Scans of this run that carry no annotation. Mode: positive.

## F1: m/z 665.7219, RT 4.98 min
Product m/z, INTENSITY
136.076, 14
163.045, 5
231.175, 6
249.161, 15
277.153, 5
337.102, 10
502.209, 5
622.029, 100
623.026, 9

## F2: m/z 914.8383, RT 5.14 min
Product m/z, INTENSITY
199.108, 23
227.104, 68
249.126, 27
326.172, 49
340.162, 42
342.182, 26
453.246, 52
455.263, 25
475.224, 95
583.324, 100
584.326, 27
638.344, 32
653.360, 74
654.363, 32

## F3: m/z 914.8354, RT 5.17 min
Product m/z, INTENSITY
226.118, 26
227.104, 72
326.172, 57
340.163, 40
342.182, 28
453.248, 57
455.264, 38
475.224, 96
476.227, 29
583.324, 100
584.331, 29
638.350, 36
653.361, 64
654.368, 34

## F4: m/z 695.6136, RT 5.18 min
Product m/z, INTENSITY
184.074, 3
269.101, 3
287.117, 3
351.182, 3
353.238, 5
365.141, 4
367.177, 9
369.198, 24
370.198, 4
386.193, 2
387.207, 100
388.212, 15
518.328, 2
693.418, 2

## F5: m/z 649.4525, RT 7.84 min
Product m/z, INTENSITY
133.087, 6
337.102, 7
649.450, 100

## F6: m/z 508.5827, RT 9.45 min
Product m/z, INTENSITY
203.050, 6
506.559, 5
508.584, 100

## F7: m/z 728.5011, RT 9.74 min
Product m/z, INTENSITY
95.085, 6
123.119, 9
148.998, 5
183.042, 15
263.239, 8
337.271, 13
339.289, 9
599.503, 75
600.507, 31
601.521, 100
602.526, 37
603.529, 11
725.495, 6
728.498, 58

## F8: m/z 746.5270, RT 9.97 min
Product m/z, INTENSITY
148.998, 100
167.008, 12
467.249, 10
599.502, 19
600.510, 20
601.522, 46
602.524, 25
603.532, 16
617.449, 9
621.487, 30
622.486, 13
623.503, 27
743.460, 15
744.453, 11

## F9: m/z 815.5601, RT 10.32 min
Product m/z, INTENSITY
117.091, 4
184.073, 70
185.076, 6
389.253, 4
447.291, 4
505.339, 5
563.377, 4
631.567, 9
632.572, 5
633.509, 8
795.549, 3
812.620, 6
813.624, 5
815.560, 100

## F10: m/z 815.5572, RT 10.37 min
Product m/z, INTENSITY
81.032, 4
184.073, 99
185.073, 5
233.172, 4
389.253, 5
505.331, 5
563.381, 4
631.567, 17
632.572, 13
633.514, 6
634.503, 4
812.615, 9
813.615, 5
815.560, 100

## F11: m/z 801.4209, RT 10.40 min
Product m/z, INTENSITY
377.269, 2
405.299, 4
411.349, 2
467.408, 4
489.385, 5
495.447, 3
523.469, 2
633.508, 100
634.510, 45
635.522, 7
657.572, 4
659.522, 3
659.600, 5

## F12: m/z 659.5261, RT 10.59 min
Product m/z, INTENSITY
135.119, 6
355.283, 12
377.265, 9
459.345, 8
521.463, 11
543.440, 10
659.526, 100

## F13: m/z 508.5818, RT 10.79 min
Product m/z, INTENSITY
203.053, 6
508.582, 100

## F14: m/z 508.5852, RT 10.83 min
Product m/z, INTENSITY
203.056, 7
508.582, 100

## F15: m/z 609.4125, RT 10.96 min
Product m/z, INTENSITY
117.091, 4
157.102, 4
203.055, 9
282.306, 6
380.251, 4
438.290, 4
447.304, 4
563.387, 4
609.412, 100

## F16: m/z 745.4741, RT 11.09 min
Product m/z, INTENSITY
148.997, 100
167.009, 12
465.236, 19
597.489, 12
599.499, 16
600.508, 12
601.516, 23
602.522, 12
619.470, 37
620.464, 17
621.481, 25
623.499, 20
743.458, 27
745.479, 67

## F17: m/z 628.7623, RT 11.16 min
Product m/z, INTENSITY
186.127, 3
255.157, 2
351.233, 3
447.294, 4
467.306, 3
505.337, 3
563.369, 2
563.403, 2
621.420, 5
628.759, 100

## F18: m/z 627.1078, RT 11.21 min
Product m/z, INTENSITY
117.090, 31
186.123, 14
351.217, 14
380.247, 19
389.254, 23
447.297, 44
467.311, 15
496.331, 26
505.338, 17
563.376, 39
621.422, 37
623.036, 16
624.028, 100

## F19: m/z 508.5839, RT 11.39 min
Product m/z, INTENSITY
203.046, 5
508.582, 100

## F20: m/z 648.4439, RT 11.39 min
Product m/z, INTENSITY
337.103, 4
390.254, 3
409.269, 3
467.316, 4
632.084, 4
648.441, 100

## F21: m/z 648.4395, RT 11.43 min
Product m/z, INTENSITY
380.248, 3
389.246, 4
409.268, 5
438.289, 4
438.798, 4
447.290, 5
505.329, 3
525.349, 4
554.378, 3
563.386, 3
621.396, 3
645.541, 3
648.441, 100

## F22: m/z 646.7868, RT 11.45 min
Product m/z, INTENSITY
117.094, 46
380.246, 51
389.249, 86
409.259, 74
409.768, 47
438.289, 100
447.289, 90
496.834, 54
505.331, 68
533.331, 63
563.376, 90
591.372, 60
622.424, 49
632.760, 46

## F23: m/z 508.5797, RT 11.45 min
Product m/z, INTENSITY
203.049, 5
508.584, 100

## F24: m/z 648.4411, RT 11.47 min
Product m/z, INTENSITY
117.090, 2
380.246, 5
389.254, 3
409.269, 6
438.284, 2
447.289, 3
467.308, 3
505.334, 3
525.352, 2
563.387, 2
645.524, 3
645.556, 3
648.441, 100

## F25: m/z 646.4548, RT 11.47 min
Product m/z, INTENSITY
87.044, 79
380.247, 75
380.746, 68
423.263, 40
429.276, 53
438.290, 90
447.288, 100
467.314, 51
467.811, 61
524.340, 39
554.370, 45
632.415, 73

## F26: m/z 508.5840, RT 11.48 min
Product m/z, INTENSITY
203.052, 5
508.583, 100

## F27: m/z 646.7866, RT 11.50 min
Product m/z, INTENSITY
117.092, 77
175.136, 77
389.253, 97
409.270, 54
409.769, 49
447.295, 100
505.332, 61
563.386, 68
621.424, 63
632.412, 51

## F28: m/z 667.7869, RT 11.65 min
Product m/z, INTENSITY
203.052, 4
311.293, 4
371.246, 4
417.245, 5
429.287, 4
447.289, 6
481.310, 4
591.377, 5
651.432, 5
651.762, 5
667.790, 100

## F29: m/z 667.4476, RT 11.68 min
Product m/z, INTENSITY
371.242, 3
389.250, 4
417.245, 4
447.293, 6
452.290, 3
481.305, 3
496.333, 5
533.337, 3
534.334, 3
621.432, 3
651.422, 4
652.113, 3
652.803, 3
667.450, 100

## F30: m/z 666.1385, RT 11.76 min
Product m/z, INTENSITY
371.226, 37
438.793, 62
447.295, 37
467.308, 53
495.268, 100
496.842, 38
551.324, 41
607.391, 40

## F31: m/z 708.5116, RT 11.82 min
Product m/z, INTENSITY
439.202, 17
440.209, 5
495.265, 71
496.272, 23
551.329, 100
552.333, 29
553.334, 9
597.497, 4
607.391, 87
608.396, 41
609.398, 7
663.454, 79
664.462, 40
665.467, 9

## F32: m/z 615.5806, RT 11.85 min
Product m/z, INTENSITY
615.579, 100

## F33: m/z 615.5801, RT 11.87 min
Product m/z, INTENSITY
67.395, 2
615.580, 100

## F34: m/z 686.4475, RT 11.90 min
Product m/z, INTENSITY
117.093, 4
417.248, 3
423.260, 6
423.763, 4
481.308, 10
533.329, 8
621.415, 3
649.409, 3
670.788, 5
671.112, 6
671.446, 4
683.429, 3
686.450, 100

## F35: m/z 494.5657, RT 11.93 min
Product m/z, INTENSITY
494.375, 2
494.566, 100

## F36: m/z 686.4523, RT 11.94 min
Product m/z, INTENSITY
87.044, 7
380.247, 7
417.250, 5
423.265, 7
481.310, 6
481.809, 5
533.334, 6
539.850, 4
649.407, 5
670.784, 11
671.116, 7
671.444, 5
684.446, 4
686.450, 100

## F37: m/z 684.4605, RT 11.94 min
Product m/z, INTENSITY
87.044, 54
394.245, 46
423.269, 68
447.295, 66
452.283, 77
475.291, 85
501.324, 44
510.834, 49
525.849, 49
568.366, 67
649.419, 69
671.117, 100
671.448, 71

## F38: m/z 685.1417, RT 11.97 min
Product m/z, INTENSITY
87.044, 100
313.198, 40
380.246, 43
389.244, 42
409.265, 88
417.248, 46
423.271, 39
452.277, 42
510.333, 45
539.350, 51
649.411, 48
671.110, 74
671.451, 52
679.465, 48

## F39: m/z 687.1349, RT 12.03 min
Product m/z, INTENSITY
351.226, 3
380.248, 2
389.247, 2
409.266, 4
438.287, 3
467.313, 2
505.336, 4
525.346, 3
554.875, 4
621.424, 3
671.113, 3
679.460, 3
685.438, 13
687.134, 100

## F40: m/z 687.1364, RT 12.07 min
Product m/z, INTENSITY
99.081, 2
380.239, 2
409.272, 3
438.295, 4
447.291, 3
505.334, 3
563.381, 2
621.418, 2
679.467, 3
685.436, 17
687.136, 100

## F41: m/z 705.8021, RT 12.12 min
Product m/z, INTENSITY
394.245, 7
423.265, 8
452.788, 5
475.284, 5
481.303, 5
510.333, 7
511.337, 5
533.346, 5
687.141, 6
690.129, 6
690.462, 7
690.795, 6
703.549, 7
705.801, 100

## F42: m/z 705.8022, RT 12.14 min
Product m/z, INTENSITY
417.251, 5
439.367, 5
452.283, 5
475.286, 5
481.315, 6
510.327, 6
533.328, 6
539.342, 6
591.372, 7
649.412, 10
690.133, 6
690.458, 12
703.548, 7
705.801, 100

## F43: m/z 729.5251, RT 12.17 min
Product m/z, INTENSITY
90.978, 3
183.174, 4
411.344, 6
433.337, 4
439.381, 10
440.383, 8
461.359, 15
467.408, 4
489.390, 4
601.535, 3
661.537, 100
662.541, 47
663.546, 11
727.978, 6

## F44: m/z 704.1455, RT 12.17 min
Product m/z, INTENSITY
439.379, 100
475.287, 96
690.132, 73
690.450, 70

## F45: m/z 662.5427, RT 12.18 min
Product m/z, INTENSITY
183.175, 16
383.329, 6
411.351, 13
412.352, 3
433.330, 4
439.380, 52
440.388, 8
441.383, 4
461.364, 22
462.370, 8
467.413, 10
489.388, 4
495.440, 8
662.542, 100

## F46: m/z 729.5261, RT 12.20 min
Product m/z, INTENSITY
411.348, 5
439.378, 13
461.359, 12
601.515, 5
661.540, 100
662.537, 53
663.539, 14
727.463, 9
727.978, 10

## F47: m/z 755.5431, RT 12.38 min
Product m/z, INTENSITY
90.976, 5
148.993, 7
183.172, 4
383.313, 5
465.390, 7
487.383, 3
543.449, 5
626.526, 6
687.552, 100
688.557, 50
689.569, 15
752.522, 6
753.538, 4

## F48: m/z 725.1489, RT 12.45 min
Product m/z, INTENSITY
148.997, 63
467.252, 12
481.309, 12
575.502, 10
597.489, 27
598.477, 12
599.509, 17
661.534, 10
709.481, 10
709.806, 12
721.476, 13
722.481, 15
723.495, 43
725.145, 100

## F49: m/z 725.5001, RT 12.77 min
Product m/z, INTENSITY
148.997, 80
158.967, 7
380.252, 7
409.270, 8
438.288, 10
467.256, 7
467.310, 13
575.503, 21
597.484, 32
598.480, 12
599.502, 7
722.483, 16
723.490, 44
725.498, 100

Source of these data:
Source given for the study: food metagenome
Instrument: maXis
Study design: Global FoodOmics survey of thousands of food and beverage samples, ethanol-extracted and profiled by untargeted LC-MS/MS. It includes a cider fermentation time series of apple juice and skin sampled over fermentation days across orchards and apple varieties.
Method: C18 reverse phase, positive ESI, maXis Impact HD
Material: food
Extract: ethanol-water
Project: GFOP - Food - Plate1-26;28
